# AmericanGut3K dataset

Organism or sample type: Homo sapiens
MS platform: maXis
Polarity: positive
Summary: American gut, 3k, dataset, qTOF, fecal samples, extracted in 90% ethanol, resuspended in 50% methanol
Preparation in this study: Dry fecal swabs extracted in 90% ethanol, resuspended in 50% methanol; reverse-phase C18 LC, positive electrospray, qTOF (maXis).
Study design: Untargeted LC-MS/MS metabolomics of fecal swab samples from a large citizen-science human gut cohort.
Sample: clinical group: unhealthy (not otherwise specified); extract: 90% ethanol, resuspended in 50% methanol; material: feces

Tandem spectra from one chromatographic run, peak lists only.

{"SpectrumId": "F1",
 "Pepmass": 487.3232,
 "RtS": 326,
 "peaks": [[147.0802, 11], [147.1167, 14], [189.1611, 12], [319.1259, 11], [409.0997, 9], [413.2514, 11], [424.1079, 13], [426.1362, 22], [449.1581, 9], [487.3259, 100]]}

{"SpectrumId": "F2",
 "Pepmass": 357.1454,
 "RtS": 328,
 "peaks": [[193.1945, 6], [194.0136, 6], [256.8964, 9], [280.2362, 8], [314.1852, 8], [318.6781, 10], [328.6982, 7], [341.2508, 14], [355.2912, 8], [357.1456, 100]]}

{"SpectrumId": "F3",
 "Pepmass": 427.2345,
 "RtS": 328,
 "peaks": [[121.1032, 5], [126.0144, 24], [144.0240, 8], [234.2375, 5], [245.0719, 100], [246.0739, 14], [303.1444, 7], [344.7404, 7], [425.2319, 10], [427.2395, 21]]}

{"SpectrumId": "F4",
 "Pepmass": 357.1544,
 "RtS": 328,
 "peaks": [[137.0741, 63], [162.1123, 94], [185.1789, 94], [187.0600, 100], [197.1099, 84], [244.2163, 65], [285.2007, 63], [322.0220, 57], [332.1966, 61], [338.2497, 71]]}

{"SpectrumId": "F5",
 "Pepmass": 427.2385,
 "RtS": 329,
 "peaks": [[126.0112, 24], [147.1140, 4], [183.1680, 4], [198.0325, 6], [198.1374, 4], [227.0598, 11], [245.0714, 100], [246.0764, 13], [247.0745, 4], [427.2387, 18]]}

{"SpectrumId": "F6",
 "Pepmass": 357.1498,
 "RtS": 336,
 "peaks": [[84.0808, 9], [145.0292, 5], [173.0918, 5], [210.1504, 5], [294.1938, 7], [332.1082, 6], [337.2824, 7], [339.2259, 6], [341.2545, 10], [357.1459, 100]]}

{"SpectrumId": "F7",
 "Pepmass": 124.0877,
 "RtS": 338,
 "peaks": [[123.0459, 10], [123.9004, 4], [124.0876, 100], [124.3114, 4]]}

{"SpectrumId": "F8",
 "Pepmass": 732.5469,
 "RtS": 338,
 "peaks": [[117.0892, 64], [217.1096, 38], [371.1667, 25], [405.1609, 29], [714.3625, 26], [715.5173, 35], [715.5534, 25], [729.1271, 29], [729.3275, 22], [732.5406, 100]]}

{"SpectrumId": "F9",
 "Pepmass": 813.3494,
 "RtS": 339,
 "peaks": [[147.0813, 8], [197.1175, 9], [605.7869, 8], [693.3245, 8], [700.0251, 9], [753.3433, 19], [781.5236, 8], [810.3639, 8], [811.3768, 20], [813.3443, 100]]}

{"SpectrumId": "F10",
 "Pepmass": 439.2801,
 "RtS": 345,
 "peaks": [[123.1135, 12], [259.1723, 17], [317.2120, 20], [318.2075, 11], [319.1916, 43], [380.2114, 11], [423.3430, 20], [437.2464, 32], [437.2824, 14], [439.2867, 100]]}

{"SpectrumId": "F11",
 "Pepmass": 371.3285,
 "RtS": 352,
 "peaks": [[89.0639, 56], [120.9837, 46], [126.0929, 48], [189.0658, 37], [209.9374, 40], [231.1698, 38], [293.3025, 42], [353.3006, 71], [364.2702, 58], [371.3296, 100]]}

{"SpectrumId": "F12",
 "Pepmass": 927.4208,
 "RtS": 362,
 "peaks": [[103.0396, 10], [137.0403, 10], [151.0950, 13], [167.0961, 11], [213.0211, 14], [223.1485, 13], [836.4926, 13], [867.4182, 11], [925.4473, 19], [927.4208, 100]]}

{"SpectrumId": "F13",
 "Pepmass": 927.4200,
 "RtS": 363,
 "peaks": [[131.0871, 13], [625.3770, 12], [656.8973, 13], [688.3428, 14], [754.2570, 12], [807.4399, 12], [865.4139, 19], [867.4084, 15], [925.4416, 51], [927.4247, 100]]}

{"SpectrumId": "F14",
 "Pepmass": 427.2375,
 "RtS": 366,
 "peaks": [[126.0119, 50], [195.0305, 7], [205.1959, 10], [227.0615, 17], [245.0737, 28], [337.2150, 8], [385.1813, 16], [409.3504, 12], [425.2697, 7], [427.2333, 100]]}

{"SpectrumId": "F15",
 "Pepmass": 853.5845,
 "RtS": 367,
 "peaks": [[89.0599, 2], [135.1195, 3], [165.0856, 4], [188.1068, 5], [203.0861, 2], [276.1596, 3], [471.5268, 3], [679.4160, 3], [791.7738, 3], [853.5833, 100]]}

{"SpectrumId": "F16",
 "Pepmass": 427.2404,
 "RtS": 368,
 "peaks": [[126.0147, 59], [152.0306, 16], [195.0286, 13], [202.1059, 12], [227.0622, 15], [245.0735, 62], [246.0766, 20], [369.1958, 11], [385.1765, 45], [427.2391, 100]]}

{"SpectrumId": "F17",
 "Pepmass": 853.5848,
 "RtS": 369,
 "peaks": [[89.0606, 2], [385.1761, 2], [481.7812, 2], [579.5579, 2], [623.3131, 2], [667.7674, 2], [697.8149, 2], [750.5039, 2], [850.6476, 3], [853.5876, 100]]}

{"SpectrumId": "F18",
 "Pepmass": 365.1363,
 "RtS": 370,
 "peaks": [[93.0707, 4], [128.0565, 5], [144.0913, 5], [177.0154, 4], [179.1021, 4], [209.1557, 5], [320.3025, 4], [350.3008, 4], [363.2924, 6], [365.1336, 100]]}

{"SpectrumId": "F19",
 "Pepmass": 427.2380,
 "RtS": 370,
 "peaks": [[126.0132, 50], [151.0831, 7], [195.0314, 12], [227.0622, 28], [227.1952, 6], [228.0576, 8], [245.0705, 23], [247.0723, 6], [385.1768, 26], [427.2372, 100]]}

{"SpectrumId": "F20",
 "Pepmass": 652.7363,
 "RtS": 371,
 "peaks": [[85.1007, 33], [89.0610, 50], [133.0854, 100], [177.1136, 47], [188.1043, 29], [247.2067, 26], [291.2325, 46], [650.7549, 28], [651.0782, 32], [652.7327, 84]]}

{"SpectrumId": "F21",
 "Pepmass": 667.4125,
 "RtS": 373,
 "peaks": [[89.0590, 55], [133.0863, 100], [166.0919, 40], [177.1135, 61], [363.1779, 24], [660.0868, 29], [661.4053, 27], [665.4207, 64], [665.7623, 48], [667.4099, 92]]}

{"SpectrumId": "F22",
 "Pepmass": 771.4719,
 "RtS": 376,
 "peaks": [[87.0454, 5], [89.0602, 10], [133.0853, 19], [177.1130, 12], [221.1384, 8], [247.2064, 6], [291.2311, 6], [768.9843, 58], [769.4861, 42], [771.4631, 100]]}

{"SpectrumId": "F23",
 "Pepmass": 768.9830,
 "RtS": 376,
 "peaks": [[87.0458, 13], [89.0603, 49], [133.0860, 60], [177.1116, 15], [247.2074, 32], [291.2336, 22], [451.2303, 13], [766.5060, 37], [767.0073, 28], [768.9839, 100]]}

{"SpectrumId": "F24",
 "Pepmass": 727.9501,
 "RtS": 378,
 "peaks": [[89.0599, 36], [133.0862, 42], [177.1124, 25], [221.1398, 15], [247.2062, 18], [291.2335, 16], [716.9511, 11], [724.9573, 94], [725.4589, 100], [725.9624, 58]]}

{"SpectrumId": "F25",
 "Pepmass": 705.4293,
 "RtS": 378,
 "peaks": [[89.0606, 14], [133.0864, 17], [177.1117, 10], [243.1503, 6], [247.2060, 7], [291.2295, 7], [694.9366, 7], [702.9426, 53], [703.4464, 39], [705.4224, 100]]}

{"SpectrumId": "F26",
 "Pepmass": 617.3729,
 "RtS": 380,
 "peaks": [[245.9377, 25], [331.9544, 23], [393.9704, 32], [455.9881, 22], [475.9933, 24], [540.0060, 62], [558.0198, 31], [614.8951, 24], [615.3940, 24], [617.3718, 100]]}

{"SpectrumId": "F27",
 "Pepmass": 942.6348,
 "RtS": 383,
 "peaks": [[89.0594, 27], [133.0880, 32], [147.0787, 8], [177.1132, 12], [247.2090, 19], [291.2281, 15], [939.5162, 10], [940.5422, 8], [941.0375, 9], [942.6326, 100]]}

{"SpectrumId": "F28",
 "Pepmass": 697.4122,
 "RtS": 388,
 "peaks": [[89.0593, 3], [133.0876, 3], [433.2057, 4], [577.2990, 2], [611.2961, 5], [639.4082, 9], [640.4073, 2], [693.4631, 3], [694.4860, 5], [697.4126, 100]]}

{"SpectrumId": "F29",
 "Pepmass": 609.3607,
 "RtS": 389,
 "peaks": [[87.0433, 2], [89.0607, 2], [133.0879, 4], [177.1171, 2], [215.1812, 1], [309.2860, 1], [551.3621, 5], [606.4124, 2], [607.4222, 2], [609.3615, 100]]}

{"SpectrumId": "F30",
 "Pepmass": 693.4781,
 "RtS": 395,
 "peaks": [[89.0612, 1], [177.1138, 1], [325.2775, 1], [637.3656, 1], [690.5195, 2], [690.9135, 1], [693.4758, 100]]}

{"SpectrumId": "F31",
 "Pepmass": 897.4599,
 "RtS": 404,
 "peaks": [[223.1392, 11], [335.2751, 12], [655.3635, 13], [777.4453, 11], [779.4011, 13], [837.4223, 18], [839.4222, 16], [895.4709, 48], [895.5936, 18], [897.4520, 100]]}

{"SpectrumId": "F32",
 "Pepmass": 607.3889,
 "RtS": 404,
 "peaks": [[133.0862, 8], [177.1100, 21], [294.8323, 7], [323.2424, 7], [396.2735, 8], [604.9077, 15], [605.1049, 8], [605.3575, 14], [605.4161, 21], [607.3867, 100]]}

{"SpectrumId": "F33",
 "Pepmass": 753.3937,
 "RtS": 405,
 "peaks": [[89.0612, 15], [454.3420, 7], [573.3419, 7], [633.3596, 12], [693.3959, 8], [694.3849, 7], [749.3992, 7], [751.4290, 22], [751.5104, 38], [753.4048, 100]]}

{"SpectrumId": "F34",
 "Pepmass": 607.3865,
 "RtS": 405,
 "peaks": [[89.0595, 32], [133.0849, 21], [177.1114, 18], [188.1036, 15], [473.2693, 15], [596.3931, 16], [604.9148, 31], [605.1085, 18], [605.4205, 31], [607.3889, 100]]}

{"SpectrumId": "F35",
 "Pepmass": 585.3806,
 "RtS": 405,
 "peaks": [[89.0614, 39], [133.0858, 37], [155.1012, 15], [177.1137, 20], [582.3367, 40], [582.9000, 17], [583.0983, 16], [583.3399, 20], [583.3847, 22], [585.3798, 100]]}

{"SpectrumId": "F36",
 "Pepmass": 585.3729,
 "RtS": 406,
 "peaks": [[89.0617, 25], [133.0855, 18], [177.1112, 12], [522.3125, 13], [574.3812, 11], [582.3322, 43], [582.8923, 24], [583.3384, 21], [583.4003, 22], [585.3745, 100]]}

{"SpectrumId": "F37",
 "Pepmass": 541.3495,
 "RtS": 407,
 "peaks": [[89.0603, 27], [133.0863, 28], [177.1117, 20], [221.1401, 7], [530.3583, 12], [530.8564, 10], [531.3565, 7], [538.8691, 10], [539.3581, 8], [541.3472, 100]]}

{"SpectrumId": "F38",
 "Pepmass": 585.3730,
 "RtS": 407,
 "peaks": [[85.1038, 10], [89.0613, 17], [177.1121, 11], [522.3333, 8], [574.3820, 9], [582.3332, 26], [582.8989, 11], [583.3417, 13], [583.4048, 8], [585.3774, 100]]}

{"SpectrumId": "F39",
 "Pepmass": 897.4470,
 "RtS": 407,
 "peaks": [[177.1647, 15], [377.2626, 13], [777.4171, 14], [835.4778, 13], [837.4174, 40], [838.4112, 17], [894.5225, 17], [895.4573, 32], [895.5959, 39], [897.4426, 100]]}

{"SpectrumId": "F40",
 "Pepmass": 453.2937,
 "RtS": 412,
 "peaks": [[89.0612, 14], [133.0864, 4], [144.0788, 4], [177.1125, 4], [188.1053, 4], [232.1350, 4], [334.1855, 4], [442.3077, 5], [451.2914, 3], [453.2945, 100]]}

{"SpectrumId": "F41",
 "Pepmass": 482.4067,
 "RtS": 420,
 "peaks": [[89.0601, 22], [113.1377, 4], [133.0859, 24], [177.1109, 13], [271.2638, 10], [283.1772, 23], [465.3773, 100], [466.3851, 24], [467.3834, 5], [482.4058, 40]]}

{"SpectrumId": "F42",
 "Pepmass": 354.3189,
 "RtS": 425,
 "peaks": [[129.0703, 17], [131.0885, 17], [145.0821, 18], [229.1963, 18], [313.2924, 45], [331.3023, 100], [332.2944, 24], [332.3280, 28], [349.3051, 33], [354.3199, 77]]}

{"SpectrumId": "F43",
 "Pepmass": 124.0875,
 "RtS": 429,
 "peaks": [[123.0573, 5], [123.0912, 16], [124.0870, 100]]}

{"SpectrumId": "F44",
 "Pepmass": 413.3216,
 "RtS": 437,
 "peaks": [[97.0987, 5], [119.0843, 7], [128.1440, 6], [132.1060, 6], [149.1362, 7], [153.1606, 11], [294.2342, 7], [308.1123, 6], [411.2373, 7], [413.3242, 100]]}

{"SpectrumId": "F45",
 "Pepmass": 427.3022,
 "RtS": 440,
 "peaks": [[120.0817, 4], [149.0465, 3], [149.1332, 3], [166.0862, 6], [185.1101, 4], [221.1057, 3], [384.2395, 3], [391.3268, 4], [425.3453, 5], [427.3051, 100]]}

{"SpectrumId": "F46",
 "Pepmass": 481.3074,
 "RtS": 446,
 "peaks": [[117.0909, 7], [133.0861, 9], [166.0926, 5], [180.1020, 4], [194.1153, 4], [283.2707, 7], [361.3125, 4], [476.3736, 7], [479.3299, 5], [481.3042, 100]]}

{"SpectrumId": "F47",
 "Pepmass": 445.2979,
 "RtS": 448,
 "peaks": [[87.0469, 10], [89.0612, 32], [102.0697, 5], [133.0856, 37], [155.1024, 5], [166.0892, 6], [177.1121, 14], [188.1066, 6], [443.3449, 8], [445.2980, 100]]}

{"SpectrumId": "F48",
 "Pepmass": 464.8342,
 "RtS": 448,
 "peaks": [[85.1023, 91], [89.0579, 89], [109.1036, 57], [133.0854, 100], [177.1119, 57], [210.1143, 85], [232.1434, 95], [343.2844, 62], [437.2358, 66], [463.2941, 78]]}

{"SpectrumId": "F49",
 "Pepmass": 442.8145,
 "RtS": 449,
 "peaks": [[88.0399, 64], [147.1197, 76], [149.1352, 100], [177.1380, 71], [185.0717, 67], [188.1019, 71], [219.1279, 80], [261.2561, 76], [332.3102, 76], [390.7504, 73]]}

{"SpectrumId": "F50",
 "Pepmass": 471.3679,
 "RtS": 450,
 "peaks": [[91.0512, 6], [159.0894, 6], [184.9563, 5], [223.2442, 4], [332.1524, 4], [427.3917, 4], [438.3839, 5], [469.3308, 9], [469.5186, 6], [471.3657, 100]]}

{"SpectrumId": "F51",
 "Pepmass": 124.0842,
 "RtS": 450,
 "peaks": [[83.0597, 4], [84.0444, 2], [107.0613, 2], [124.0871, 100]]}

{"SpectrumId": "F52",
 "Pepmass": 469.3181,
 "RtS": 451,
 "peaks": [[133.0847, 60], [138.0670, 58], [180.1004, 47], [205.0968, 49], [223.1326, 51], [264.0400, 56], [271.1150, 60], [287.2650, 55], [467.3058, 100], [467.5341, 56]]}

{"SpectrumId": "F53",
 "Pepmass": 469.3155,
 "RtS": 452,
 "peaks": [[124.0827, 1], [126.9905, 2], [155.0997, 1], [239.1478, 2], [272.8603, 1], [283.2612, 1], [284.2611, 1], [466.3059, 2], [467.3168, 2], [469.3141, 100]]}

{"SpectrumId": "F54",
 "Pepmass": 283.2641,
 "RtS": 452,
 "peaks": [[83.0854, 8], [85.0298, 9], [102.0914, 8], [133.0959, 7], [143.1066, 7], [155.1417, 9], [223.1158, 7], [247.2444, 8], [254.8974, 11], [283.2620, 100]]}

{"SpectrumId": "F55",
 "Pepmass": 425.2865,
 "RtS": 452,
 "peaks": [[81.0710, 3], [110.1030, 2], [180.9981, 2], [198.1832, 2], [283.2623, 3], [323.2896, 3], [364.2421, 3], [378.1711, 2], [414.3183, 3], [425.2854, 100]]}

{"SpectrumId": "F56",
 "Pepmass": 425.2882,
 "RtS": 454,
 "peaks": [[151.0698, 5], [171.0114, 7], [207.1057, 5], [207.1724, 7], [233.1902, 7], [257.2444, 6], [337.3735, 7], [409.3452, 6], [423.3286, 8], [425.2886, 100]]}

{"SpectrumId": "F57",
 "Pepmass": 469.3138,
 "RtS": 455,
 "peaks": [[147.0804, 3], [239.1499, 4], [303.1486, 5], [327.2385, 3], [345.1397, 3], [384.3432, 3], [453.3469, 3], [454.3333, 4], [467.2989, 3], [469.3109, 100]]}

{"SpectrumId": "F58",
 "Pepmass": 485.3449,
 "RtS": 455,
 "peaks": [[102.0679, 5], [160.1237, 4], [177.1152, 4], [185.0520, 3], [206.1196, 4], [247.1715, 4], [482.4034, 17], [483.2802, 4], [483.3997, 14], [485.3473, 100]]}

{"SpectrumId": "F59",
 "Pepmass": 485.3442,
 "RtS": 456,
 "peaks": [[184.0791, 4], [198.1334, 5], [206.1143, 4], [297.2725, 4], [427.3465, 8], [428.3487, 5], [449.3490, 4], [482.3895, 5], [483.4056, 11], [485.3442, 100]]}

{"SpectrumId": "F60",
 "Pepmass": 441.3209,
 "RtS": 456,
 "peaks": [[164.8823, 3], [167.1847, 5], [187.8870, 3], [238.0694, 5], [308.2961, 3], [313.9721, 3], [403.8257, 5], [422.3481, 6], [441.3177, 100]]}
